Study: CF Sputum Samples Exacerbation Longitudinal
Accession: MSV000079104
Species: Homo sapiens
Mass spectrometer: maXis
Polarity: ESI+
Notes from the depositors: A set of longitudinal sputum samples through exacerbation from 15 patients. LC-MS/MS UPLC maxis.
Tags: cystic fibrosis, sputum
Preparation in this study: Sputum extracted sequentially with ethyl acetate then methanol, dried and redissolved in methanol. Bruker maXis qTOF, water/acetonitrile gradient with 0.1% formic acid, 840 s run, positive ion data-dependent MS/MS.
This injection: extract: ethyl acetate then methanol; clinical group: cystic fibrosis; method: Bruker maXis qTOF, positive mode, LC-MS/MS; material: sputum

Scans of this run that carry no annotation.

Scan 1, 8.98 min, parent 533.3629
126.055 = 25
138.055 = 100
158.981 = 27
168.068 = 37
204.088 = 42
264.271 = 34
265.272 = 39
400.877 = 32
520.525 = 35
521.516 = 32

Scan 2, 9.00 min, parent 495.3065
158.968 = 16
207.211 = 9
235.131 = 9
251.095 = 9
289.120 = 8
310.913 = 8
329.183 = 9
383.380 = 8
399.826 = 8
495.305 = 100

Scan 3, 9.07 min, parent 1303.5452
104.102 = 18
226.955 = 17
643.294 = 52
644.308 = 23
645.311 = 17
678.803 = 20
678.861 = 18
683.234 = 28
810.626 = 17
1303.558 = 100

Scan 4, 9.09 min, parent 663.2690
335.185 = 27
460.882 = 15
565.260 = 19
621.317 = 100
622.323 = 54
623.315 = 22
643.302 = 28
644.311 = 32
660.283 = 30
661.282 = 22

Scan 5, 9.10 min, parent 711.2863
184.075 = 25
186.084 = 13
226.947 = 21
304.914 = 12
476.326 = 12
567.564 = 12
643.300 = 100
643.418 = 15
644.295 = 47
645.372 = 12

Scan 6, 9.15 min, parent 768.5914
146.982 = 8
164.011 = 8
184.075 = 100
264.268 = 8
361.326 = 6
362.924 = 6
564.542 = 6
709.515 = 19
710.529 = 7
768.594 = 15

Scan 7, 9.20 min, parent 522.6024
135.003 = 4
223.086 = 5
269.307 = 4
302.887 = 5
327.297 = 7
416.356 = 5
463.277 = 4
474.373 = 5
520.324 = 4
522.602 = 100

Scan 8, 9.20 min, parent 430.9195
146.983 = 28
158.967 = 100
163.016 = 26
208.960 = 28
226.958 = 62
265.149 = 33
332.865 = 33
340.362 = 36
428.418 = 24
429.323 = 30

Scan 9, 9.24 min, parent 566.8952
158.966 = 19
189.074 = 14
226.956 = 100
242.116 = 15
256.889 = 16
260.140 = 13
283.292 = 16
429.300 = 13
435.316 = 15
527.352 = 13

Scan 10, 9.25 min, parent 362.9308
158.967 = 100
186.130 = 23
193.088 = 29
222.914 = 32
226.956 = 59
277.149 = 26
318.223 = 33
361.165 = 25
361.248 = 33
361.316 = 28

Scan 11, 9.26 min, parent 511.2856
139.073 = 29
142.939 = 100
144.940 = 28
149.139 = 31
240.926 = 30
263.137 = 37
282.319 = 29
343.084 = 32
480.836 = 28
509.309 = 42

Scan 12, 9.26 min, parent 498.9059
143.010 = 20
149.010 = 22
158.968 = 100
184.078 = 19
226.954 = 78
264.922 = 28
269.134 = 19
313.212 = 19
434.296 = 21
497.396 = 34

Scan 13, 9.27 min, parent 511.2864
136.010 = 17
142.939 = 100
144.932 = 16
174.946 = 15
258.282 = 16
352.302 = 15
409.385 = 15
442.743 = 18
492.554 = 35
509.316 = 25

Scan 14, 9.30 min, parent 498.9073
130.977 = 18
158.965 = 100
171.140 = 19
184.078 = 27
226.952 = 52
351.148 = 16
430.022 = 18
433.324 = 19
462.284 = 25
496.347 = 18

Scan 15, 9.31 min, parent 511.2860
142.940 = 100
144.937 = 24
158.964 = 23
175.033 = 26
200.946 = 31
259.278 = 31
270.324 = 30
363.290 = 25
367.883 = 25
492.533 = 50

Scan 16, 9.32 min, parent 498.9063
158.964 = 83
226.952 = 100
229.104 = 26
305.244 = 21
322.886 = 25
362.857 = 19
430.303 = 20
453.329 = 21
455.221 = 17
497.229 = 22

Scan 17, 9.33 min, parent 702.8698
158.967 = 17
184.075 = 100
226.953 = 24
294.948 = 29
313.276 = 46
362.933 = 51
430.916 = 91
561.521 = 20
596.834 = 18
646.738 = 19

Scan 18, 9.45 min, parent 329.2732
100.999 = 43
166.067 = 54
177.026 = 43
184.076 = 100
236.242 = 77
240.922 = 47
265.272 = 30
287.127 = 30
289.154 = 32
327.254 = 38

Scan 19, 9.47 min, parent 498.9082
126.030 = 14
158.966 = 100
179.103 = 20
191.074 = 18
218.067 = 17
222.914 = 14
226.955 = 48
228.962 = 16
335.175 = 18
461.831 = 13

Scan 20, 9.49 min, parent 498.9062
135.004 = 16
140.961 = 14
146.986 = 17
158.965 = 100
160.970 = 13
226.953 = 84
274.116 = 17
294.945 = 16
312.867 = 13
431.410 = 13

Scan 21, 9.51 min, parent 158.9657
131.066 = 52
131.961 = 41
145.079 = 100
146.088 = 41

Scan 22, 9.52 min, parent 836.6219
184.073 = 61
226.954 = 74
362.931 = 71
430.927 = 100
698.529 = 63
774.585 = 42
777.549 = 56
778.562 = 41
833.615 = 42
836.624 = 48

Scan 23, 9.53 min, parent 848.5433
226.964 = 18
395.349 = 17
430.917 = 17
575.786 = 18
718.510 = 17
721.472 = 25
750.356 = 19
780.558 = 100
781.556 = 43
782.554 = 19

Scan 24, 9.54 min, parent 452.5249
135.010 = 10
211.088 = 10
228.267 = 10
271.116 = 11
383.287 = 11
384.304 = 10
385.167 = 11
406.150 = 11
413.280 = 11
452.523 = 100

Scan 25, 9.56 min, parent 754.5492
146.982 = 23
184.076 = 100
226.953 = 12
361.276 = 42
362.280 = 16
363.294 = 13
392.295 = 23
571.482 = 16
695.465 = 13
754.552 = 22

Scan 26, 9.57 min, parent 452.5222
156.014 = 7
228.277 = 9
242.296 = 8
315.198 = 9
371.177 = 7
382.290 = 7
383.181 = 7
383.318 = 8
413.267 = 8
452.526 = 100

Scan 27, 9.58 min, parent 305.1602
90.931 = 34
91.056 = 50
144.985 = 37
212.244 = 55
213.236 = 36
213.265 = 30
268.742 = 5
305.156 = 100

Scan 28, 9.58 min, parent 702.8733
146.982 = 18
158.964 = 18
184.077 = 100
226.952 = 69
294.943 = 26
362.928 = 58
363.927 = 24
430.918 = 17
516.471 = 19
563.534 = 22

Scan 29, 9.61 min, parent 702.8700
158.964 = 17
184.075 = 34
226.956 = 100
294.941 = 19
339.290 = 21
340.292 = 11
362.928 = 17
399.106 = 11
515.467 = 12
700.475 = 14

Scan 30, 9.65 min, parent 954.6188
345.159 = 25
378.916 = 32
530.455 = 27
556.899 = 25
737.784 = 25
802.791 = 24
886.630 = 100
887.633 = 76
887.669 = 26
888.660 = 33

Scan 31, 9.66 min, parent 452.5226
185.011 = 22
214.260 = 24
223.907 = 20
242.290 = 19
259.121 = 17
356.242 = 18
382.294 = 19
414.256 = 20
450.224 = 17
452.522 = 100

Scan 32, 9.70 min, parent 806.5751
184.074 = 33
430.925 = 19
623.504 = 38
624.527 = 20
627.538 = 26
747.498 = 55
748.504 = 18
751.543 = 36
804.588 = 25
806.570 = 100

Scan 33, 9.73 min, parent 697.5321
226.956 = 68
312.304 = 27
362.931 = 25
514.462 = 68
544.848 = 25
638.457 = 100
639.459 = 88
694.462 = 27
695.424 = 26
697.535 = 72

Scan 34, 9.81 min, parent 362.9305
90.982 = 8
114.092 = 9
141.018 = 9
158.966 = 100
226.955 = 39
241.271 = 9
251.230 = 8
335.233 = 10
361.135 = 8
361.241 = 8

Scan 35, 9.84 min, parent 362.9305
111.079 = 39
121.106 = 49
144.928 = 27
156.943 = 34
158.967 = 100
159.969 = 29
184.067 = 38
265.107 = 39
300.889 = 82
361.263 = 32

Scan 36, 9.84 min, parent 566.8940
90.978 = 12
158.966 = 45
161.025 = 7
226.954 = 100
227.953 = 7
252.962 = 7
294.939 = 7
322.898 = 9
564.363 = 8
564.434 = 8

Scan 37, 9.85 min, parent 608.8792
129.997 = 19
135.000 = 19
200.954 = 100
285.134 = 19
294.956 = 25
336.928 = 39
393.839 = 18
467.153 = 21
532.823 = 26
606.437 = 19

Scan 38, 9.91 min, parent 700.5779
184.075 = 90
226.954 = 100
264.273 = 100
265.275 = 64
282.288 = 26
294.941 = 29
337.276 = 39
339.296 = 46
364.263 = 26
520.508 = 60

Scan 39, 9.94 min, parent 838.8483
184.076 = 33
226.954 = 41
362.929 = 94
430.917 = 100
635.245 = 28
770.514 = 35
776.607 = 30
777.541 = 26
835.677 = 28
836.625 = 37

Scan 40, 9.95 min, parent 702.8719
158.966 = 14
184.075 = 60
226.954 = 100
227.964 = 10
230.936 = 10
264.272 = 15
294.939 = 11
337.282 = 26
339.293 = 42
362.933 = 11

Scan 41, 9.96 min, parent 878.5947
184.074 = 27
226.958 = 22
404.919 = 30
565.868 = 20
733.749 = 20
742.560 = 21
744.491 = 34
810.605 = 100
811.611 = 67
812.627 = 42

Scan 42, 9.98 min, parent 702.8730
184.075 = 100
185.078 = 19
226.955 = 89
279.269 = 14
294.941 = 24
337.283 = 41
338.280 = 29
339.293 = 53
340.300 = 13
362.932 = 38

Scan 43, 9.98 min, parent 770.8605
184.077 = 100
185.081 = 23
226.954 = 72
227.958 = 37
294.945 = 33
362.935 = 29
430.920 = 22
498.899 = 26
731.476 = 26
768.585 = 21

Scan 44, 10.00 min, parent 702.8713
158.966 = 12
184.076 = 100
185.078 = 14
226.952 = 94
337.279 = 15
339.292 = 45
340.296 = 18
362.931 = 38
363.931 = 12
430.924 = 17

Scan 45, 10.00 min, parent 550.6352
97.091 = 11
121.064 = 10
140.962 = 11
200.960 = 9
225.112 = 10
240.274 = 8
276.941 = 9
311.303 = 8
481.255 = 8
550.635 = 100

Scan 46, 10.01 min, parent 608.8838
135.008 = 34
158.964 = 23
200.953 = 100
226.956 = 37
255.236 = 25
268.962 = 23
311.257 = 22
336.934 = 29
464.520 = 21
520.567 = 27

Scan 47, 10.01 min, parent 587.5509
162.938 = 21
174.941 = 25
200.951 = 22
226.953 = 20
232.196 = 24
270.723 = 20
504.342 = 24
520.310 = 24
555.346 = 23
587.549 = 100

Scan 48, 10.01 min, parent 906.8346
226.956 = 100
294.945 = 50
362.931 = 79
430.923 = 64
458.854 = 37
498.907 = 51
654.841 = 37
666.504 = 40
768.576 = 38
836.702 = 40

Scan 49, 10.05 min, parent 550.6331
141.963 = 8
257.905 = 11
270.291 = 8
298.917 = 9
313.185 = 24
314.193 = 8
323.120 = 10
326.132 = 8
518.342 = 10
550.634 = 100

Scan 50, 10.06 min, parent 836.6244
146.983 = 34
184.074 = 27
226.954 = 70
362.930 = 100
430.921 = 54
498.906 = 52
653.551 = 46
768.600 = 32
777.543 = 31
836.620 = 85

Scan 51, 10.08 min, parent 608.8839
135.010 = 15
158.971 = 20
200.954 = 100
201.957 = 17
226.953 = 34
251.136 = 14
282.320 = 15
283.326 = 13
336.932 = 18
338.374 = 13

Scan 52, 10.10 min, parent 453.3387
137.059 = 16
187.039 = 100
188.042 = 15
189.044 = 19
205.048 = 19
340.890 = 15
385.186 = 24
385.304 = 13
411.318 = 23
413.269 = 33

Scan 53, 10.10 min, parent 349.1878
176.056 = 29
305.171 = 10
345.018 = 22
347.232 = 21
349.187 = 100

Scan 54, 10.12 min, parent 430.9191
149.097 = 27
158.967 = 100
163.115 = 22
165.093 = 59
166.097 = 27
177.091 = 23
191.105 = 34
219.144 = 27
226.955 = 28
277.040 = 18

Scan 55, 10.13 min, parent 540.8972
90.978 = 20
129.988 = 32
135.003 = 22
158.965 = 22
200.957 = 100
226.957 = 22
264.273 = 35
420.852 = 20
474.334 = 20
500.804 = 19

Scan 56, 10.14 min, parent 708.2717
120.972 = 32
135.003 = 59
158.967 = 60
184.079 = 35
226.954 = 43
301.027 = 33
505.907 = 32
521.809 = 33
667.245 = 93
669.241 = 100

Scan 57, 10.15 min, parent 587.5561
135.005 = 29
216.923 = 28
230.927 = 30
257.946 = 32
300.889 = 28
337.932 = 27
443.325 = 31
530.322 = 32
585.309 = 49
587.558 = 100

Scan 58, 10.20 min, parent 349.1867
138.065 = 37
184.075 = 27
241.126 = 36
293.143 = 37
305.056 = 33
342.844 = 21
347.210 = 23
347.266 = 27
349.186 = 100

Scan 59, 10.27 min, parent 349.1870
184.077 = 25
223.095 = 12
246.180 = 15
262.247 = 14
263.160 = 21
290.153 = 11
347.147 = 11
347.255 = 16
347.284 = 11
349.185 = 100

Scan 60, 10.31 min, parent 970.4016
362.926 = 24
521.010 = 23
619.384 = 23
668.242 = 35
669.248 = 55
702.874 = 38
703.465 = 100
887.857 = 26
903.324 = 24
966.688 = 38
